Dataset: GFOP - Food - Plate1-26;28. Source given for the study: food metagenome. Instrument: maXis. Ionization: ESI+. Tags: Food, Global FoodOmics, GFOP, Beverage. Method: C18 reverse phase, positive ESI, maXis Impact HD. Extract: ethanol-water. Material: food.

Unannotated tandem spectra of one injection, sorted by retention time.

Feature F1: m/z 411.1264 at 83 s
411.1273 45
250.1263 15
249.1237 100
249.0795 7
247.1054 36
231.1107 15
229.1544 9
229.0987 17
204.1025 6
203.0490 8
191.0665 13
187.0875 21
185.1073 20
163.0398 8
129.1027 7
120.0822 7

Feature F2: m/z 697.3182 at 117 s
266.1581 15
265.1543 100
248.1287 8
178.0582 6
177.0548 58
145.0293 3
89.1078 2

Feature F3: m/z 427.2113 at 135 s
409.1945 4
343.1649 17
248.1306 8
246.1142 3
216.1237 5
215.1381 4
198.1145 7
178.0564 10
177.0551 100
167.1167 5
145.0278 19
101.0975 4
85.0297 5

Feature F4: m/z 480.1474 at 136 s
480.1507 100
390.0796 3
375.1118 4
374.1104 11
347.0974 17
229.0691 4
116.0497 3

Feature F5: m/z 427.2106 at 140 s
381.1165 6
343.1647 17
265.1546 5
248.1283 6
178.0581 19
177.0556 100
145.0295 12
83.0842 6

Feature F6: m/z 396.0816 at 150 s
356.1005 8
355.0995 100
347.0645 29
329.0540 15
313.0889 39
271.0432 14
255.0402 4
237.0265 22
227.0532 8
221.0318 12
219.0175 16
203.0237 12
201.0073 9
185.0410 4
185.0124 11
177.0541 11
159.0286 7
151.0353 20
150.0275 5
129.0544 44
127.0386 9
101.0595 4

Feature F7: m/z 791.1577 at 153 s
661.1743 12
541.1323 12
500.1185 24
499.1099 75
458.1054 12
457.1008 58
416.0561 12
415.0622 71
399.0855 12
393.0569 13
390.0864 12
389.0752 75
372.0672 14
371.0656 32
353.0517 35
350.0618 18
348.0659 23
347.0652 100
330.0609 10
329.0546 42
261.0264 17
129.0542 21

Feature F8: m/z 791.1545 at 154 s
661.1661 9
500.1126 16
499.1118 69
458.1012 9
457.1039 44
450.2141 9
416.0671 10
415.0588 47
399.0925 10
393.0602 12
390.0797 11
389.0749 64
371.0655 44
354.0566 10
353.0535 22
350.0625 17
348.0654 9
347.0645 100
329.0542 31
261.0276 13
245.0334 8
129.0536 19

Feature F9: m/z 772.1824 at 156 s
499.1132 2
400.0934 13
399.0900 100
377.1081 8
355.1002 8
129.0544 11

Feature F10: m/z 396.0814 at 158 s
356.1024 6
355.1002 100
347.0643 34
329.0539 17
313.0877 38
271.0440 10
255.0399 6
245.0329 6
237.0273 29
227.0517 9
221.0321 17
219.0172 29
203.0233 21
201.0067 12
185.0126 17
159.0298 7
151.0362 22
150.0287 6
143.0011 6
129.0546 69
127.0375 10
109.0281 8

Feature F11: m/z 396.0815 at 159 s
356.1038 7
355.0995 100
348.0702 7
347.0649 30
329.0530 20
313.0889 39
271.0453 10
237.0284 37
227.0526 8
221.0335 17
219.0172 32
203.0223 23
201.0074 13
185.0122 15
161.0121 5
151.0356 18
150.0282 7
143.0017 5
129.0540 75
127.0390 12
109.0266 5
98.9761 7

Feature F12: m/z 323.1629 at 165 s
321.1953 8
286.1667 9
248.1318 5
230.1384 7
212.1306 5
193.0493 11
178.0563 10
177.0544 100
161.0669 4
161.0167 4
149.0600 13
146.0330 13
145.0285 57
133.0297 4
120.0803 4
117.0345 13
110.0692 7

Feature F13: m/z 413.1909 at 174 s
413.1901 14
252.1417 15
251.1383 100
233.1283 7
205.1370 7
188.1245 3
187.1224 19
177.0502 3
164.0206 4
163.0375 8
160.1160 2
132.0663 3
127.0401 8
110.0689 3
99.0481 3

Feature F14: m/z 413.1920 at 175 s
413.1925 14
253.1410 2
252.1416 16
251.1384 100
233.1294 8
206.1154 2
205.1340 9
187.1228 14
177.0556 2
163.0720 3
163.0384 6
148.0519 3
136.0764 2
133.0717 3
132.0710 3
131.0470 5
118.0856 3
118.0143 3
106.0621 2
70.0657 2

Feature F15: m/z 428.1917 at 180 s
301.0536 2
266.1399 2
203.1019 4
178.0569 11
177.0547 100
145.0271 22
117.0342 3
86.0967 3

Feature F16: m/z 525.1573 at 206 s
525.1571 23
482.1740 5
481.1687 15
439.1558 4
382.1721 23
289.0528 17
277.0657 4
261.1082 4
259.0915 5
245.0639 4
221.1218 9
220.1190 100
217.0466 5
185.0576 7
164.0572 29
163.0751 34
161.0591 7
152.0565 27
148.0517 18
132.0509 5
131.0488 33
120.0799 5

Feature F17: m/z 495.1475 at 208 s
495.1474 50
349.0991 4
348.0985 16
347.0947 100
279.0383 5
259.0781 6
237.0294 2
219.0159 4
203.0237 3
177.0081 2
131.0482 2

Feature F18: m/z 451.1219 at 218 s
407.1319 8
329.0631 5
299.0560 5
290.1118 19
290.0552 3
289.1067 100
289.0543 31
287.0539 14
279.0543 3
271.0959 14
246.0790 3
245.0793 15
243.1046 5
185.0576 15
163.0757 11
136.0754 4
132.0530 6
131.0490 57
127.0388 3
120.0796 4
103.0546 8
85.0289 3

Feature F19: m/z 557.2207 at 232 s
557.2221 79
452.2894 4
424.2953 4
395.1638 7
354.2200 3
353.2187 20
349.1017 4
348.0968 18
347.0952 100
328.2208 7
282.1796 16
259.0742 4
245.0807 8
229.1541 5
228.1330 4
211.1437 7
185.0423 6
183.1495 16
169.0962 18
141.1023 7
131.0502 6
130.0639 5

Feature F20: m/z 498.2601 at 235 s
498.2578 16
496.1888 15
495.1838 33
453.2097 10
452.1938 5
451.1956 27
410.1899 4
409.1840 6
391.1698 3
323.2152 9
322.2126 41
305.1856 12
304.2000 5
289.0529 8
248.1284 4
247.1325 4
245.0618 5
235.1140 6
234.1122 30
178.0577 13
177.0543 100
145.0289 22

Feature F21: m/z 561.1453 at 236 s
559.2755 6
559.2307 8
425.0848 7
418.1194 17
417.1181 100
399.1068 41
381.0959 32
363.0872 9
351.0875 13
347.0924 11
321.0764 17
313.0913 27
298.0780 19
297.0755 54
268.0551 6
267.0531 29
186.0475 12
185.0445 82
157.0128 26
139.0041 8
129.0540 51
127.0400 6

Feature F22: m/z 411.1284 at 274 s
164.0753 7
163.0751 50
159.0302 7
155.0628 6
146.0674 12
145.0645 100
127.0364 13
123.0441 6
117.0708 21
109.0292 5
85.0249 4

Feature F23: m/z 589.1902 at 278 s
587.2246 10
323.1269 24
321.1086 15
312.1322 22
311.1271 55
292.1062 13
291.1022 26
289.0895 17
280.1037 12
279.1028 23
251.1066 20
187.0771 14
175.1143 16
175.0748 49
163.0727 14
161.0600 14
147.1144 16
145.0498 10
138.0624 10
137.0596 100
127.0407 12
119.0863 12

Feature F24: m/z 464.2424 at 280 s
390.2124 3
389.2105 13
335.1988 3
319.1805 3
318.1741 12
216.1486 6
215.1457 32
179.0482 6
164.0156 6
163.0240 6
162.0216 100
145.0602 3
145.0179 2
144.0110 22
142.0310 4
130.0507 4
129.0656 2
116.0161 17
97.1011 5
83.0868 3

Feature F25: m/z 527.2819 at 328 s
527.2821 100
398.1944 4
397.1887 13
382.2273 1
381.2245 2
381.1956 1
349.1118 1
331.0965 1
307.1544 1
289.0940 1
272.1284 2
253.1464 1
237.0259 1
219.0178 1
208.1044 1
203.0233 1
199.0971 1
129.0555 1

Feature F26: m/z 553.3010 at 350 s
553.2979 100
423.2051 4
407.2371 4
349.1093 12
347.0883 3
136.0791 2

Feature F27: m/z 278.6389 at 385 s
240.0995 24
216.9795 14
210.9666 11
198.9677 21
190.9596 11
185.0800 11
184.0731 100
181.0253 21
180.9576 13
172.9502 21
161.0115 10
154.9403 19
149.0134 12
146.9962 11
139.0317 8
136.9303 9
131.0004 12
124.9991 64
112.9931 8
104.1071 18
98.9827 13
86.0974 24

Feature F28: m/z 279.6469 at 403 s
258.0417 7
240.0996 35
228.9770 8
216.9790 13
210.9678 8
198.9682 25
184.0733 100
181.0246 15
180.9588 11
172.9547 7
162.9446 10
154.9450 19
139.0310 7
137.0287 6
136.9289 12
131.0011 8
124.9995 71
118.9214 12
110.9748 6
104.1072 31
98.9843 8
86.0994 13

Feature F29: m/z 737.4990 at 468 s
737.5034 100
599.5048 8
596.4745 7
595.4735 17
551.5039 4
337.2706 3
335.2542 7
306.2776 17
304.2616 6
184.0722 18
121.1040 3

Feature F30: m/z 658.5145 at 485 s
658.5161 8
460.2812 10
459.2807 48
371.2220 8
239.1474 7
221.1367 9
177.1132 53
133.0845 100
89.0608 41
